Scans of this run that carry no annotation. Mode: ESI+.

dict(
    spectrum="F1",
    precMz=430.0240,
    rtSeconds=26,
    Mz=[196.0332,372.0662,221.0000,373.0694,197.0370,104.9910,116.9922,160.9807],
    I=[1000,475,306,87,75,51,44,31]
)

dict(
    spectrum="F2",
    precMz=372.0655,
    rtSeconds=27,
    Mz=[196.0334,221.0017,197.0363,372.0647,104.9898],
    I=[1000,124,107,58,37]
)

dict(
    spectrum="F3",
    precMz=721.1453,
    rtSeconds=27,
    Mz=[372.0660,196.0333,373.0688,221.0021,721.1464],
    I=[1000,184,148,115,44]
)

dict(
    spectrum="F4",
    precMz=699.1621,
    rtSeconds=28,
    Mz=[372.0650,196.0331,373.0683,221.0018],
    I=[1000,230,156,140]
)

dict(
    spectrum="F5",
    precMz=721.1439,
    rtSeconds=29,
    Mz=[372.0659,373.0693,196.0331,221.0028,721.1444,374.0731],
    I=[1000,159,152,121,48,32]
)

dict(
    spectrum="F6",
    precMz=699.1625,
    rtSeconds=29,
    Mz=[372.0653,196.0332,221.0034,373.0681],
    I=[1000,221,143,142]
)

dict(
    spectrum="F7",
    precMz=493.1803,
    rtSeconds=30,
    Mz=[120.0789,166.0856,152.0702,121.0825,131.0472,167.0875,149.0579,103.0517],
    I=[1000,548,205,68,63,54,53,45]
)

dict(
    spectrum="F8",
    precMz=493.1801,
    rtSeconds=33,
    Mz=[120.0794,166.0851,196.0336,152.0687,121.0806,149.0599,167.0865,275.9865,131.0483,198.0411,280.9946,305.9998,153.0798,372.0695,260.1799],
    I=[1000,598,213,191,151,120,114,68,61,59,51,47,44,40,39]
)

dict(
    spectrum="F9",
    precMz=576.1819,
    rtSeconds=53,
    Mz=[188.0691,121.0267,196.0584,205.0946,146.0580,189.0733,197.0610,159.0907,122.0284,144.0797],
    I=[1000,657,546,156,138,127,80,58,45,37]
)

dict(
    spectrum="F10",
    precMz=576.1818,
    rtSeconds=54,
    Mz=[188.0693,196.0592,121.0264,146.0586,205.0974,189.0718,197.0604,159.0910,122.0273],
    I=[1000,607,549,128,120,111,52,35,32]
)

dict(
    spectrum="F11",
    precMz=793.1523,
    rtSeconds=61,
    Mz=[172.1317,154.1210,173.1345,137.0947],
    I=[1000,245,112,41]
)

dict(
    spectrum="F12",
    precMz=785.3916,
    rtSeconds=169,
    Mz=[129.1009,483.2214,217.0840,183.1495,313.1893,693.3595,785.3997,187.0692,466.2066,369.1734,676.3392,240.1002,240.1324,216.1285,465.2081,351.1646,442.2359,580.2711],
    I=[1000,461,255,251,240,240,238,210,200,196,189,182,173,165,161,160,158,149]
)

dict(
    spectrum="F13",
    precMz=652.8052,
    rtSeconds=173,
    Mz=[129.1005,226.1173,213.0843,244.1277,344.1277,544.2043,276.1591,258.1414,415.1653,130.0852,447.1538,130.1038,201.0858,585.2571,209.0905,332.1246,84.0785,147.1143],
    I=[1000,512,381,321,287,271,223,211,189,184,161,148,147,131,123,112,104,98]
)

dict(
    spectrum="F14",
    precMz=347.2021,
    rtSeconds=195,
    Mz=[198.0573,347.2047,149.0704,152.0691,199.0607,138.0896,134.0458,313.1416,136.0730,167.0917,153.0713,166.0840,150.0731,123.0650,200.0544,139.0719,298.1098,137.0811],
    I=[1000,597,417,260,191,157,108,81,70,68,68,63,62,60,56,54,37,36]
)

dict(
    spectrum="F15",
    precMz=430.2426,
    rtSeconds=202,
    Mz=[216.1216,159.0635,115.0386,217.1233,123.1134,242.1400,160.0687,228.1102,176.0772,102.0889,84.0765,239.9792,98.9805,144.0339],
    I=[1000,410,223,109,94,78,68,42,39,38,36,33,33,33]
)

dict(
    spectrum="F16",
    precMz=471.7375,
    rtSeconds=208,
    Mz=[296.1500,110.0698,324.1430,306.1190,159.0885,435.1778,132.1004,325.1453,165.0764,216.0984,297.1538,251.1287,453.1832,86.0932,173.1311,111.0728,245.1837,316.1291],
    I=[1000,724,660,442,410,221,182,170,155,153,148,132,127,126,109,95,92,88]
)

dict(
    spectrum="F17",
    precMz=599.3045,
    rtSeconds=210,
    Mz=[599.3032,263.1393,110.0703,213.0812,155.0845,143.1171,310.1407,127.0840,350.1512,301.1216,367.1584,421.1852,464.2129,419.2000,136.0765,580.2711,185.0900,235.1165],
    I=[1000,339,277,142,138,116,84,84,65,61,58,52,51,49,48,45,44,44]
)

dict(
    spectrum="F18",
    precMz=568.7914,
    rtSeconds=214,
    Mz=[263.1375,213.0860,110.0703,542.3014,227.1114,244.1395,127.0847,355.1720,372.1979,209.1013,155.0789,543.3018,514.3137,185.0913,264.1428,344.2036,367.1638,310.1411],
    I=[1000,918,850,792,501,462,441,368,350,323,311,299,290,285,226,211,195,190]
)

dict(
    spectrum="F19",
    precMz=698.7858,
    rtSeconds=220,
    Mz=[120.0792,177.0827,207.1124,235.1060,382.1755,268.1317,240.1351,594.2123,306.1431,337.1497,230.0746,497.2071,324.1606,354.1750,159.0717,611.2453,214.1172,412.1476],
    I=[1000,465,205,179,140,137,125,109,99,97,91,88,86,78,74,69,63,61]
)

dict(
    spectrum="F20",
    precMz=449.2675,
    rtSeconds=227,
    Mz=[449.2707,447.2369,277.0938,251.0792,255.2097,447.7376,177.1092,207.0578,278.1067,199.0883,233.0594,189.0407,271.1275,89.0604,133.0838,321.1346,234.0663,339.2144],
    I=[1000,143,122,102,85,75,59,57,45,44,43,40,39,39,39,38,34,34]
)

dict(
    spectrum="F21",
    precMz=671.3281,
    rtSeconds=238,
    Mz=[263.1383,155.0796,110.0683,143.1171,213.0871,264.1414,367.2285,197.1272,225.1217,310.1374,492.2205,655.2908,367.1586,464.2220,421.1819,415.2046,350.1424,86.0952],
    I=[1000,544,208,205,182,163,155,144,135,133,108,107,106,104,99,97,95,94]
)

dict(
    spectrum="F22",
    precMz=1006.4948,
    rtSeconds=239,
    Mz=[263.1373,1006.4940,367.2304,809.3779,808.8779,395.2283,464.2134,264.1411,731.8370,110.0679,809.8773,400.1952,563.2783,155.0820,409.2094,252.1349,418.2036,368.2318],
    I=[1000,744,506,411,343,329,316,206,196,191,190,190,188,153,138,136,124,113]
)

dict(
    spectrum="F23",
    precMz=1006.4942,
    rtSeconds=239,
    Mz=[263.1373,1006.4945,367.2326,395.2301,464.2134,264.1439,809.3854,155.0799,400.1974,110.0700,409.2109,792.3395,549.3000,563.2823,809.8842,808.8872,418.2108,396.2328],
    I=[1000,609,463,397,219,188,187,185,185,158,144,139,138,135,128,121,121,110]
)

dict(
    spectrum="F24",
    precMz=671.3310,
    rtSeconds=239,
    Mz=[263.1362,155.0822,110.0696,213.0876,127.0842,310.1403,492.2234,225.1254,322.1484,197.1314,264.1385,367.2292,235.1138,254.1501,273.1323,372.1714,225.1015,580.2637],
    I=[1000,484,483,464,423,299,270,217,189,171,170,160,127,125,123,123,120,120]
)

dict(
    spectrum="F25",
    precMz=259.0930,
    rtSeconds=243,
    Mz=[125.0225,97.0280,126.0211,167.0353,111.0410,139.0354],
    I=[1000,272,144,118,109,42]
)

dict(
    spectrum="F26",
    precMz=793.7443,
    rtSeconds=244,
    Mz=[213.0867,339.2009,183.1499,284.1216,298.1754,514.1749,263.1404,211.1427,763.9199,101.0715,285.1227,201.1268,486.1819,203.0656,310.1398,197.1273,242.1521,185.0897],
    I=[1000,422,323,261,258,232,183,162,160,153,122,115,105,104,103,101,97,95]
)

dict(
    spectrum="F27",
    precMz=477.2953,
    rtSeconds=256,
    Mz=[283.2465,187.1474,300.2108,334.6559,331.2141,105.0725,362.8737],
    I=[1000,272,255,253,222,220,220]
)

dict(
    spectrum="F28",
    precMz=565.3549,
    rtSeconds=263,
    Mz=[565.3567,317.0027,473.5432],
    I=[1000,32,29]
)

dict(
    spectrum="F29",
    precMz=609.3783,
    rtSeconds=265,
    Mz=[609.3802,180.1001,303.1635,181.1016,100.0744,182.0818,337.1950,230.9452],
    I=[1000,368,101,63,58,55,51,45]
)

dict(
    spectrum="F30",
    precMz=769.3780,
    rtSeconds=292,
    Mz=[207.1130,120.0790,235.1071,159.0896,136.0730,110.0700,244.0906,208.1135,129.0987,162.0903,201.0834,233.1648,130.0617,155.0802,165.0544,355.1915,451.1959,84.0822],
    I=[1000,739,365,260,203,201,170,124,107,94,94,89,84,84,81,74,71,68]
)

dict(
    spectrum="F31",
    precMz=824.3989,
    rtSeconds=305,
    Mz=[207.1111,120.0792,235.1089,129.1015,159.0901,208.1157,136.0740,382.1720,130.0670,187.0711,162.0875,244.0926,144.0779,110.0703,236.1085,240.1360,536.2687,227.1046],
    I=[1000,445,229,196,188,160,139,103,91,90,85,79,72,68,61,58,52,52]
)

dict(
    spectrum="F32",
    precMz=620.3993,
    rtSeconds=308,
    Mz=[540.0055,477.9883,558.0170,393.9687,475.9939,455.9886,413.9778,331.9534,415.9679,541.0081,351.9570,444.3696,457.9830,291.9367,333.9523,289.9433,373.9609,269.9337],
    I=[1000,380,330,224,184,161,112,109,105,93,65,55,54,51,51,42,39,35]
)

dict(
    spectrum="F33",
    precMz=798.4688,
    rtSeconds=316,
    Mz=[411.1989,409.1837,410.1833,207.1143,412.1970,409.1086,110.0710,136.0731,129.0916,467.1505,413.1987,182.0795,120.0792,130.0619,165.0528,268.1139,798.4654,151.0089],
    I=[1000,449,211,151,137,84,79,78,72,68,68,67,66,66,63,59,58,57]
)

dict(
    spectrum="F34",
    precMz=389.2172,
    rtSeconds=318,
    Mz=[195.0639,167.0689,223.0605,149.0585,169.0470,141.0541,151.0744,193.0472,123.0794,121.0637,221.0429,169.0852,197.0778,241.0706,196.0668,177.0521,224.0613,170.0554],
    I=[1000,733,518,440,360,286,284,275,250,203,147,123,106,106,92,91,77,69]
)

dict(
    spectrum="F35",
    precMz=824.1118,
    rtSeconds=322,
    Mz=[207.1109,120.0803,235.1044,159.0871,187.0673,110.0703,208.1155,121.0829,129.0999,315.1291,187.1076,162.0876,364.1682,244.0916,227.0995,209.1205,337.1739,298.0978],
    I=[1000,662,306,202,138,132,127,119,119,117,87,86,82,79,79,77,64,56]
)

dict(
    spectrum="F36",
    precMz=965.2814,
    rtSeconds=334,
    Mz=[288.1539,120.0787,136.0746,169.0966,270.1424,129.1011,216.0970,440.2138,141.1015,398.1690,379.1677,230.1122,283.1440,289.1533,121.0824,173.1284,311.1378,201.1227],
    I=[1000,957,778,476,392,324,312,265,245,189,170,158,149,147,145,139,139,136]
)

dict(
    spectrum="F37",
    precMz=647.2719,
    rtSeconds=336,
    Mz=[299.1396,300.1439,647.2634,327.1350,441.1587,645.2559,205.0826,301.1395,255.1103,271.1111,136.0770,286.1326,443.1760,217.0981,301.1184,313.1572,159.0936,383.1564],
    I=[1000,232,199,103,91,90,74,73,72,70,69,66,66,64,61,55,54,50]
)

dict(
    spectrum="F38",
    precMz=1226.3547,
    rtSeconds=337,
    Mz=[187.1061,136.0729,120.0797,440.2119,129.1017,188.1116,315.1680,247.1392,297.1511,230.1128,416.2135,287.1355,441.2188,229.1177,398.1687,216.0960,400.2079,298.1378],
    I=[1000,261,217,203,178,105,102,89,83,78,73,70,68,68,67,65,65,63]
)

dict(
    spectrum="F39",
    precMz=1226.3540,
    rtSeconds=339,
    Mz=[187.1071,440.2142,120.0788,136.0740,188.1105,400.2205,288.1552,297.1569,187.0784,129.1006,441.2197,209.0900,219.1536,298.1462,216.1006,311.1402,169.0947,315.1637],
    I=[1000,232,210,151,120,105,93,78,76,69,68,63,62,59,58,57,55,55]
)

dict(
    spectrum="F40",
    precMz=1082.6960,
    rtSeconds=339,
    Mz=[288.1558,136.0749,120.0788,187.1066,416.2119,440.2137,169.0971,270.1435,129.0995,141.1003,216.0960,248.1213,230.1104,311.1681,511.2502,382.2077,201.1237,234.1176],
    I=[1000,691,546,479,377,377,369,344,234,210,208,177,176,172,160,159,154,152]
)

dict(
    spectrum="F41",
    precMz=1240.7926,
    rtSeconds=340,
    Mz=[288.1532,440.2136,136.0742,270.1443,169.0959,416.2152,120.0791,141.1002,129.1025,289.1589,191.1013,187.1079,399.2039,398.1998,400.2174,269.1234,230.1063,219.1513],
    I=[1000,364,314,290,273,166,162,135,129,125,113,112,81,76,76,75,74,73]
)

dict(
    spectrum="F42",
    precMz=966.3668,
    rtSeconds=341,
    Mz=[120.0789,288.1552,136.0740,169.0983,216.0943,201.1212,440.2104,129.1002,606.2928,269.1231,173.1270,270.1425,101.0690,191.0996,229.1179,212.1000,311.1357,330.1815],
    I=[1000,736,491,384,269,242,240,234,204,201,187,165,148,132,128,117,111,111]
)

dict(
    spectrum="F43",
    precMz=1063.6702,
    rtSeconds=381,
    Mz=[520.3380,544.3378,184.0717,545.3414,521.3414,104.1053,1063.6707,542.3200,502.3271,526.3265,546.3447,522.3452],
    I=[1000,934,423,263,261,204,202,75,51,46,45,44]
)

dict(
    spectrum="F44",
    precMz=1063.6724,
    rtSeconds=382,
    Mz=[520.3384,544.3378,184.0721,104.1052,542.3186,545.3425,521.3433,483.2484,1063.6758,543.3221,502.3252,484.2498,522.3472,546.3458,526.3314],
    I=[1000,931,558,436,303,290,237,168,111,96,51,46,43,42,39]
)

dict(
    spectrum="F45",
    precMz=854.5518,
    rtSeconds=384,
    Mz=[542.3206,483.2469,104.1059,543.3166,484.2539,184.0725,146.9784,544.3243,483.1932,854.5564,105.1095,129.0999],
    I=[1000,888,427,240,203,84,80,68,55,53,52,39]
)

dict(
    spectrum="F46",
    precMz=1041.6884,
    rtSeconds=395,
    Mz=[496.3388,546.3547,184.0720,547.3575,497.3427,104.1057,1041.6881,478.3280,528.3463,548.3612,498.3444],
    I=[1000,927,453,266,235,214,142,55,49,47,44]
)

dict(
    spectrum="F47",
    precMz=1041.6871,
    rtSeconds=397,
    Mz=[184.0719,496.3391,546.3525,104.1055,518.3188,544.3375,522.3559,547.3602,497.3436,519.3248,459.2473,485.2642,545.3379,1041.6907,523.3534,520.3250,1039.6697,548.3576],
    I=[1000,654,547,346,313,260,226,199,145,121,104,101,82,53,48,46,46,38]
)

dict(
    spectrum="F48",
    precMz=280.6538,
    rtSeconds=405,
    Mz=[184.0715,104.1050,216.9775,190.9613,124.9980,172.9519,112.9898,198.9667,180.9567,154.9393,162.9442,136.9294,130.9981,166.0600,118.9193,192.9547,163.0134,149.0140],
    I=[1000,412,402,291,231,222,202,199,174,166,149,133,106,97,92,89,84,78]
)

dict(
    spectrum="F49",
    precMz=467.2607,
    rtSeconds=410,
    Mz=[467.2600,292.2977,465.2464,411.1992,184.0671,293.3032,183.1116,225.0672,155.0068,412.1999,195.0662,197.0692,213.0086,347.1924,133.0735,89.0594,393.1918,244.2107],
    I=[1000,104,101,44,34,31,26,23,23,22,21,18,18,17,17,17,17,15]
)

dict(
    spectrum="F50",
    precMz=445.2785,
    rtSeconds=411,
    Mz=[195.0635,149.0583,223.0597,167.0687,169.0470,151.0747,193.0487,221.0440,141.0514,213.0731,123.0792,241.0697,169.0863,196.0672,121.0635,179.0706,197.0801,239.0518],
    I=[1000,501,499,451,425,329,317,264,184,136,127,121,117,106,105,99,97,91]
)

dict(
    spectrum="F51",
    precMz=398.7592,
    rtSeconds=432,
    Mz=[337.2055,319.1890,184.0725,163.0159,331.2170,338.1986,339.2190,125.0028,320.1959,355.2181,216.9743,86.0949,181.0239,146.9986,187.0296,115.9602,262.2602,197.0744],
    I=[1000,393,286,172,163,118,99,96,85,74,69,65,65,64,60,59,59,54]
)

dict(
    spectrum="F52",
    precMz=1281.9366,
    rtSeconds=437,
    Mz=[184.0723,524.3703,758.5692,759.5717,525.3744,1281.9424,104.1050,760.5784,185.0761],
    I=[1000,387,274,108,88,78,64,55,53]
)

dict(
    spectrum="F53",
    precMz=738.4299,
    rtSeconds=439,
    Mz=[184.0724,147.0461,191.0714,239.0944,235.0968,133.0848,185.0740,145.0660,192.0768,221.0819,189.0900,186.0705,177.1080,104.1019,147.0999,86.0976,541.3054,261.1318],
    I=[1000,597,271,168,125,114,96,85,63,58,54,51,44,42,41,40,40,36]
)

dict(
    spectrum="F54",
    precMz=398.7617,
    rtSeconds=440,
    Mz=[337.2009,319.1927,184.0719,163.0157,338.2069,132.0764,181.0252,331.2188,124.9978,339.2222,264.2608,313.2004,355.2114,360.2216,136.9997,216.9819,340.2211,165.0043],
    I=[1000,372,284,227,151,144,135,131,113,108,105,82,82,76,60,60,58,57]
)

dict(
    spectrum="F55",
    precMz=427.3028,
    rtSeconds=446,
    Mz=[427.2998,184.0695,163.0116,337.2030,198.9670,345.2047,361.2007,343.1944,124.9982,185.0084,216.9884,165.0870,262.2323,419.2547,215.1745,220.9650,258.0471,95.0819],
    I=[1000,130,75,53,52,45,37,36,35,32,31,30,28,28,27,27,27,26]
)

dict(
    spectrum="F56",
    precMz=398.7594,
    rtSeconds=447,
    Mz=[337.2039,319.1952,338.2040,184.0706,331.2097,163.0137,320.1960,313.2020,115.9607,124.9994,264.2679,339.2202,355.2126,198.9641,181.0240,116.9656,181.0421,136.9950],
    I=[1000,334,207,171,132,112,91,82,78,75,67,62,62,60,59,45,43,42]
)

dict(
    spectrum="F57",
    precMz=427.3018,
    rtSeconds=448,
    Mz=[427.3008,337.1997,184.0734,163.0126,262.2531,420.2559,165.0817,313.1958,344.1887,223.1695,116.9833,216.9736,157.0173,331.2255,137.9937,151.0131,255.2307],
    I=[1000,237,165,108,59,54,50,47,40,39,36,36,34,34,33,33,32]
)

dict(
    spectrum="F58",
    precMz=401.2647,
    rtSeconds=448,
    Mz=[337.2030,319.1938,338.2032,399.3141,184.0696,339.2146,264.2646,313.2054,320.1876,165.0089,163.0126,124.9961,247.9229,355.2142,331.2178,401.2609,216.9752,169.0838],
    I=[1000,365,293,256,227,215,154,143,125,120,110,79,77,73,70,70,69,66]
)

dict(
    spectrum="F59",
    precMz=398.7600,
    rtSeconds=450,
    Mz=[337.2050,319.1917,184.0706,163.0124,124.9974,313.2082,331.2189,295.1917,338.2068,339.2239,176.9860,355.2183,190.9977,133.9700,320.1909,133.1013,197.0851,117.9622],
    I=[1000,469,268,194,117,112,112,94,86,79,70,63,59,56,51,49,49,48]
)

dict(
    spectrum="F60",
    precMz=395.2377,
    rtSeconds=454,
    Mz=[184.0720,303.1816,263.2519,395.2422,124.9963,337.2069,262.2483,236.2358,335.1751,264.2702,211.1696,347.2883],
    I=[1000,143,103,100,98,81,69,61,55,53,43,42]
)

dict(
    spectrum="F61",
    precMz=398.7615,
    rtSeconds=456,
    Mz=[337.2031,319.1891,184.0734,163.0127,124.9971,86.0945,338.2064,331.2122,355.2108,320.2018,115.9619,262.2533,295.1908,181.0243,264.2653,258.0416,311.2902,216.9752],
    I=[1000,204,164,135,131,113,103,96,61,60,54,53,52,51,51,48,43,41]
)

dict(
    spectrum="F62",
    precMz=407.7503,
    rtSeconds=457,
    Mz=[184.0730,163.0170,262.2518,124.9968,335.1719,264.2677,189.0041,174.9909,239.0566,334.1687,185.0100,190.9970,86.0960,203.0168,213.0202,199.0284,333.1537,140.9828],
    I=[1000,314,265,258,181,173,170,147,135,126,114,112,107,106,100,93,85,82]
)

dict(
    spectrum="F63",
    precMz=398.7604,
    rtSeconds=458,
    Mz=[337.2030,319.1937,184.0722,163.0152,331.2101,124.9967,338.2066,313.2074,86.0956,339.2206,320.2013,115.9630,216.9806,337.1553,264.2671,296.1956,355.2128,360.2208],
    I=[1000,416,348,311,204,177,162,150,131,81,67,57,57,51,50,45,41,39]
)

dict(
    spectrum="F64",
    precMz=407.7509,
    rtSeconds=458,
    Mz=[184.0723,163.0143,124.9971,189.0009,262.2507,174.9893,185.0103,191.0001,225.0382,142.9830,176.9798,187.0085,181.0222,169.0147,86.0937,334.1738,240.0948,335.1631],
    I=[1000,457,250,196,182,167,167,142,125,112,99,98,97,90,87,87,80,80]
)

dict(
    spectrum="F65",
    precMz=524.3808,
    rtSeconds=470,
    Mz=[184.0724,185.0741,104.1053,313.2690,405.2160,407.2169,341.3052,184.0356,124.9892,316.1716,387.1924,403.2162,95.0853,241.0258,521.2993],
    I=[1000,163,154,73,72,50,49,46,45,42,39,39,37,33,32]
)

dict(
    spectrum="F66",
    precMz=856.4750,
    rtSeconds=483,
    Mz=[147.0456,184.0725,191.0735,145.0642,235.0983,133.0852,225.0412,189.0920,283.9986,148.0447,279.1241,585.3234,575.4968,355.0619,586.3321,295.1003,856.4814,478.3373],
    I=[1000,942,500,248,240,191,183,158,124,94,80,72,70,67,65,62,62,61]
)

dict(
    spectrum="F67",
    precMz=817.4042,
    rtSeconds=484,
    Mz=[184.0718,817.4036,185.0747],
    I=[1000,114,108]
)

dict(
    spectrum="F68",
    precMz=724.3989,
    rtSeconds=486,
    Mz=[147.0457,184.0712,191.0700,542.4868,666.4790,145.0661,225.0420,146.9803,185.0756,543.4933,667.4855,189.0936,148.0474,133.0824,235.0977,295.0984,101.0596,207.0286],
    I=[1000,970,450,445,316,222,194,180,176,145,142,136,119,98,95,94,94,89]
)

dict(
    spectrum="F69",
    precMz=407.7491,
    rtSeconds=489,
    Mz=[184.0721,163.0162,264.2662,189.0033,185.0111,124.9975,191.0039,262.2535,167.0335,131.0011,334.1724,174.9842,169.0138,181.0243,203.0193,170.9955,272.9940,86.0953],
    I=[1000,222,186,186,139,132,95,91,84,82,82,80,80,79,75,74,70,69]
)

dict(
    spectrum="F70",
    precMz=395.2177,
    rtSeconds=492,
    Mz=[174.9891,189.0036,173.0083,177.0026,130.9962,184.0708,185.0111,176.9841,191.0003,203.0213,148.9604,142.9978,199.0254,157.0129,181.0528,167.0325,170.9937,184.9839],
    I=[1000,787,609,504,379,313,312,306,302,267,265,233,228,212,207,195,187,182]
)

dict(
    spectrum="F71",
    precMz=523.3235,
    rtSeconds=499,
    Mz=[523.3214,184.0721,467.2605,521.3101,468.2659,104.1036,272.9859,196.0646,393.1896,469.2591,264.2699,185.0743,357.2794,151.0722,148.0834,465.2451,133.0793,288.0764],
    I=[1000,149,52,31,17,14,8,8,8,8,8,7,7,6,6,5,5,5]
)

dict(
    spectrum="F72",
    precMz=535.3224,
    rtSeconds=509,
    Mz=[535.3205,479.2529,279.1571,184.0712,480.2656,282.2657,425.2169,277.2157,104.1096,251.0412,335.1147,280.1678,363.1793],
    I=[1000,112,51,42,28,25,25,21,18,18,16,16,15]
)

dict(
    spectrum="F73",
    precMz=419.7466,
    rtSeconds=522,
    Mz=[184.0698,163.0148,124.9982,200.9998,169.0118,142.9987,211.0243,170.9930,174.9830,189.0050,181.0487,191.0037,223.0241,181.0144,157.0149,185.0093,209.0145,224.0407],
    I=[1000,359,223,157,152,144,139,131,126,113,107,107,106,100,98,97,96,94]
)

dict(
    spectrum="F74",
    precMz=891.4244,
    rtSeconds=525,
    Mz=[891.4200,184.0719,147.0467,189.0921,191.0695,235.0978,145.0699,177.1145,133.0846,146.0730,225.0412,193.0661,504.3356,149.0448,87.1002,109.1037,175.1464,185.0808],
    I=[1000,224,200,55,54,53,52,45,44,40,40,35,35,33,32,32,32,30]
)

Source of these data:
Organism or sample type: Homo sapiens
Acquired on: maXis
Study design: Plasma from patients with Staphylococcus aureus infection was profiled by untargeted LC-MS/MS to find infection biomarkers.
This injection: material: plasma
Data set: S aureus infection biomarkers
Keywords: GNPS, Metabolomics, plasma, human
MassIVE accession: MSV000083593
